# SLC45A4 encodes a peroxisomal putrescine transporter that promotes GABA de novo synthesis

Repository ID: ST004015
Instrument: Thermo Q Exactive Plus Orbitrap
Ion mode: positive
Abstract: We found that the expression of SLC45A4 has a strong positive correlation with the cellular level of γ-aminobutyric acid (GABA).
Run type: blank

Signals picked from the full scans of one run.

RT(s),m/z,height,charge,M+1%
946,85.042,3.1e4,-,-
946,119.126,2.2e4,-,-
946,306.851,2.2e4,-,-
946,91.054,2.1e4,-,-
946,194.102,2.1e4,-,-
946,160.097,2.1e4,-,-
946,352.887,2.1e4,-,-
947,183.965,2.1e4,-,-
948,166.107,4.4e4,-,-
948,133.097,4.1e4,-,-
948,232.657,2.3e4,-,-
948,162.112,2.0e4,-,-
948,164.092,2.8e4,-,-
948,464.307,2.4e4,-,-
948,138.055,2.5e4,-,-
949,143.118,2.2e4,-,-
949,91.055,2.2e4,-,-
949,132.077,2.1e4,-,-
949,478.323,4.3e4,-,-
949,202.969,2.4e4,-,-
950,300.937,3.9e4,-,-
950,85.042,3.5e4,-,-
950,169.086,2.2e4,-,-
950,76.076,2.2e4,-,-
950,204.123,3.1e4,-,-
950,259.960,2.3e4,-,-
951,262.897,3.7e4,-,-
953,98.060,2.8e4,-,-
954,184.097,2.1e4,-,-
954,156.948,2.6e4,-,-
955,185.117,3.3e4,-,-
956,123.085,3.2e4,-,-
958,124.097,3.5e4,-,-
959,180.904,2.1e4,-,-
959,114.055,3.5e4,-,-
959,85.042,3.4e4,-,-
959,246.932,3.2e4,-,-
959,120.089,3.0e4,-,-
959,91.055,2.8e4,-,-
960,327.141,2.6e4,-,-
961,279.093,2.1e4,-,-
961,169.126,2.0e4,-,-
964,292.876,2.1e4,-,-
965,322.919,2.4e4,-,-
965,315.173,2.1e4,-,-
966,388.341,2.1e4,-,-
966,85.042,3.4e4,-,-
966,149.128,3.1e4,-,-
968,309.282,2.4e4,-,-
970,213.167,2.3e4,-,-
970,288.195,2.2e4,-,-
970,271.078,2.8e4,-,-
970,331.247,2.2e4,-,-
971,422.289,3.9e4,-,-
972,91.055,2.3e4,-,-
972,135.080,4.5e4,-,-
972,141.102,2.4e4,-,-
972,149.096,2.2e4,-,-
973,116.126,2.2e4,-,-
975,344.242,2.8e4,-,-
978,85.042,3.9e4,-,-
978,242.907,3.1e4,-,-
978,157.083,2.4e4,-,-
978,91.054,2.5e4,-,-
978,169.126,2.4e4,-,-
982,196.118,2.1e4,-,-
983,91.054,2.3e4,-,-
984,143.118,2.2e4,-,-
984,218.138,2.0e4,-,-
985,168.154,2.5e4,-,-
985,147.076,3.1e4,-,-
986,232.657,2.1e4,-,-
986,266.123,3.3e4,-,-
986,91.055,2.5e4,-,-
986,240.906,2.2e4,-,-
988,358.295,2.5e4,-,-
988,112.076,2.7e4,-,-
991,131.082,3.3e4,-,-
992,125.096,2.4e4,-,-
994,91.054,2.5e4,-,-
995,240.195,2.1e4,-,-
996,132.077,2.1e4,-,-
997,148.097,3.3e4,-,-
1000,389.215,2.6e4,-,-
1000,312.253,2.1e4,-,-
1000,259.154,2.1e4,-,-
1001,132.121,3.3e4,-,-
1001,325.219,2.2e4,-,-
1002,85.042,3.7e4,-,-
1002,270.977,2.1e4,-,-
1002,273.253,2.3e4,-,-
1002,198.112,2.1e4,-,-
1003,210.133,2.5e4,-,-
1003,232.169,2.1e4,-,-
1004,305.159,3.1e4,-,-
1004,218.138,2.2e4,-,-
1004,157.122,2.1e4,-,-
1005,91.055,2.8e4,-,-
1006,253.179,2.0e4,-,-
1008,103.087,2.8e4,-,-
